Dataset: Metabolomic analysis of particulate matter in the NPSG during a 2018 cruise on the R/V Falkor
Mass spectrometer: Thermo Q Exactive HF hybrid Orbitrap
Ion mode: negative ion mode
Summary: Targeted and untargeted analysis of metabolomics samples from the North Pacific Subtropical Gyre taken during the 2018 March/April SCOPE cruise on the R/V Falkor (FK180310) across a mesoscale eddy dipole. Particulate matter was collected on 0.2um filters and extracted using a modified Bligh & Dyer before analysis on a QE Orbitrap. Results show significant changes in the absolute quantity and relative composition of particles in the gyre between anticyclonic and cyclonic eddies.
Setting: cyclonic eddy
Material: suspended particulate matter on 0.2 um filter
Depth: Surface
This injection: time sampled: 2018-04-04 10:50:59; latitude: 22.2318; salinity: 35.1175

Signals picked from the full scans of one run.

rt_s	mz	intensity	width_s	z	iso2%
713	171.067	3.7e5	8	-	-
713	157.051	3.0e5	18	-	-
713	159.066	2.8e5	7	-	-
713	175.061	2.7e5	9	-	-
713	61.027	2.6e5	9	-	-
713	162.066	2.2e5	6	-	-
713	93.008	2.1e5	7	-	-
713	186.078	2.0e5	8	-	-
713	201.077	1.7e5	37	-	-
713	173.082	1.7e5	19	-	-
713	124.051	1.6e5	36	-	-
713	147.067	1.6e5	37	-	-
713	137.035	1.6e5	6	-	-
713	146.071	1.5e5	6	-	-
713	121.040	1.4e5	17	-	-
713	101.034	1.3e5	42	-	-
713	317.161	1.0e5	5	-	-
713	100.039	9.2e4	6	-	-
713	138.019	8.9e4	8	-	-
713	60.967	5.5e5	4	-	-
713	103.039	1.3e5	18	-	-
713	113.060	1.3e5	5	-	-
713	125.035	7.8e4	10	-	-
714	61.009	1.7e5	27	-	-
714	99.019	9.7e4	9	-	-
714	134.960	9.0e4	9	-	-
716	60.979	1.4e5	11	-	-
717	249.977	5.1e5	161	-	-
717	198.956	8.9e4	7	-	-
718	227.320	1.5e5	19	-	-
718	220.179	8.4e4	8	-	-
719	134.981	1.2e5	39	-	-
720	61.003	2.6e5	16	-	-
720	60.980	1.3e5	5	-	-
721	105.959	2.3e5	9	-	-
722	128.034	1.1e5	7	-	-
723	148.961	1.7e5	56	-	-
723	60.974	1.6e5	21	-	-
724	91.029	6.2e5	7	-	-
724	92.024	4.1e5	4	-	-
724	65.013	3.6e5	6	-	-
724	134.035	3.2e5	8	-	-
724	82.029	3.2e5	5	-	-
724	131.035	3.1e5	8	-	-
724	81.045	2.5e5	8	-	-
724	107.024	1.9e5	21	-	-
724	110.035	1.8e5	20	-	-
724	114.019	1.6e5	15	-	-
724	231.087	1.5e5	17	-	-
724	111.055	1.5e5	17	-	-
724	97.039	1.2e5	6	-	-
725	133.051	2.4e5	6	-	-
725	96.959	1.2e5	19	-	-
725	149.046	8.9e4	8	-	-
725	100.039	7.0e4	8	-	-
727	165.018	4.1e5	16	-	-
727	173.008	2.2e5	28	-	-
727	217.108	1.0e5	23	-	-
727	245.103	8.3e4	12	-	-
728	196.025	7.9e4	10	-	-
729	171.138	1.4e5	10	-	-
729	233.103	1.3e5	8	-	-
730	157.015	1.3e5	98	-	-
730	89.023	1.1e5	18	-	-
730	136.076	8.0e4	18	-	-
731	60.869	5.5e5	9	-	-
732	138.066	1.2e5	7	-	-
732	188.954	7.4e4	7	-	-
734	145.051	5.9e5	6	-	-
734	162.066	1.1e5	5	-	-
734	134.960	9.9e4	6	-	-
735	61.002	5.2e5	8	-	-
735	61.010	1.4e5	12	-	-
737	133.013	4.3e5	13	-	-
737	93.033	2.4e5	92	-	-
737	149.994	1.3e5	40	-	-
738	84.008	1.5e5	35	-	-
739	60.979	1.7e5	26	-	-
739	222.915	1.3e5	16	-	-
741	188.939	1.1e5	44	-	-
742	60.967	6.2e5	11	-	-
742	114.935	3.0e5	131	-	-
742	147.067	1.8e5	17	-	-
742	121.040	1.1e5	13	-	-
742	317.161	1.1e5	11	-	-
742	177.040	1.0e5	8	-	-
742	189.040	9.0e4	5	-	-
743	114.019	1.3e5	9	-	-
743	173.082	9.8e4	8	-	-
743	245.103	1.1e5	8	-	-
743	330.900	9.5e4	7	-	-
744	110.035	2.1e5	20	-	-
744	95.024	2.0e5	12	-	-
744	124.051	1.8e5	11	-	-
744	280.906	1.4e5	26	-	-
744	249.970	1.3e5	29	-	-
744	96.910	1.3e5	14	-	-
746	145.051	5.4e5	11	-	-
746	92.024	4.7e5	9	-	-
746	68.013	3.7e5	10	-	-
746	66.009	2.6e5	7	-	-
746	65.997	2.6e5	7	-	-
746	186.078	2.4e5	9	-	-
746	162.066	2.1e5	12	-	-
746	108.019	2.1e5	7	-	-
746	111.055	1.9e5	7	-	-
746	74.024	1.6e5	10	-	-
746	75.008	1.5e5	73	-	-
746	101.034	1.4e5	31	-	-
746	111.019	1.3e5	7	-	-
746	94.913	1.2e5	9	-	-
746	187.097	1.1e5	17	-	-
746	239.923	1.1e5	7	-	-
746	237.124	9.6e4	20	-	-
747	91.029	6.4e5	12	-	-
747	82.029	3.6e5	11	-	-
747	65.013	3.5e5	17	-	-
747	148.051	3.3e5	12	-	-
747	82.040	2.9e5	9	-	-
747	100.039	1.1e5	7	-	-
747	149.046	1.0e5	9	-	-
747	136.076	8.3e4	11	-	-
748	136.051	3.3e5	10	-	-
748	123.055	2.3e5	14	-	-
748	273.134	1.5e5	55	-	-
748	185.082	1.3e5	18	-	-
748	137.035	1.3e5	9	-	-
748	119.024	7.5e4	10	-	-
749	131.035	2.5e5	16	-	-
750	60.870	5.6e5	10	-	-
750	219.175	3.9e5	202	-	-
750	160.051	1.3e5	8	-	-
750	93.008	1.2e5	14	-	-
751	134.959	7.3e4	6	-	-
753	75.993	3.3e5	196	-	-
755	60.974	1.7e5	24	-	-
755	74.024	1.4e5	7	-	-
755	171.138	9.0e4	6	-	-
755	125.035	8.1e4	7	-	-
756	60.974	1.8e5	30	-	-
756	155.070	1.2e5	9	-	-
756	138.066	1.2e5	14	-	-
756	188.939	1.2e5	14	-	-
756	166.957	9.3e4	17	-	-
757	61.027	2.2e5	5	-	-
757	312.902	1.5e5	15	-	-
757	60.976	1.3e5	12	-	-
757	333.156	9.0e4	13	-	-
758	60.869	5.7e5	9	-	-
758	125.899	1.8e5	18	-	-
758	61.009	1.5e5	16	-	-
763	131.035	3.1e5	4	-	-
763	97.065	1.1e5	17	-	-
764	76.990	3.8e5	195	-	-
766	149.008	9.1e4	7	-	-
767	78.918	1.7e5	12	-	-
768	213.149	1.5e5	50	-	-
768	242.904	1.0e5	12	-	-
768	136.076	8.1e4	8	-	-
769	60.869	5.0e5	6	-	-
769	60.957	2.3e5	9	-	-
769	89.023	1.0e5	4	-	-
769	214.079	6.9e4	10	-	-
771	101.034	1.1e5	12	-	-
772	213.073	1.0e5	31	-	-
772	333.156	9.9e4	9	-	-
774	176.932	2.3e5	5	-	-
774	158.934	1.6e5	6	-	-
775	134.035	7.0e5	4	-	-
775	122.035	7.0e5	5	-	-
775	163.062	6.9e5	4	-	-
775	159.067	6.3e5	4	-	-
775	136.051	6.1e5	5	-	-
775	147.067	5.8e5	7	-	-
775	150.066	5.5e5	4	-	-
775	175.062	5.2e5	4	-	-
775	162.066	4.9e5	7	-	-
775	123.055	4.8e5	6	-	-
775	92.024	4.8e5	6	-	-
775	187.062	4.4e5	4	-	-
775	177.077	4.4e5	3	-	-
775	186.078	4.2e5	5	-	-
775	93.008	3.9e5	7	-	-
775	173.082	3.1e5	4	-	-
775	185.082	2.3e5	5	-	-
775	138.066	2.2e5	5	-	-
775	149.008	2.2e5	6	-	-
775	110.035	2.1e5	7	-	-
775	111.055	1.9e5	7	-	-
775	219.087	1.7e5	25	-	-
776	103.998	3.7e5	12	-	-
777	65.013	2.7e5	7	-	-
778	137.940	4.6e5	10	-	-
778	217.897	2.9e5	7	-	-
778	138.937	2.7e5	6	-	-
779	82.040	2.1e5	15	-	-
780	218.894	3.8e5	56	-	-
780	61.027	3.1e5	45	-	-
782	60.947	2.8e5	27	-	-
783	227.318	6.6e5	14	-	-
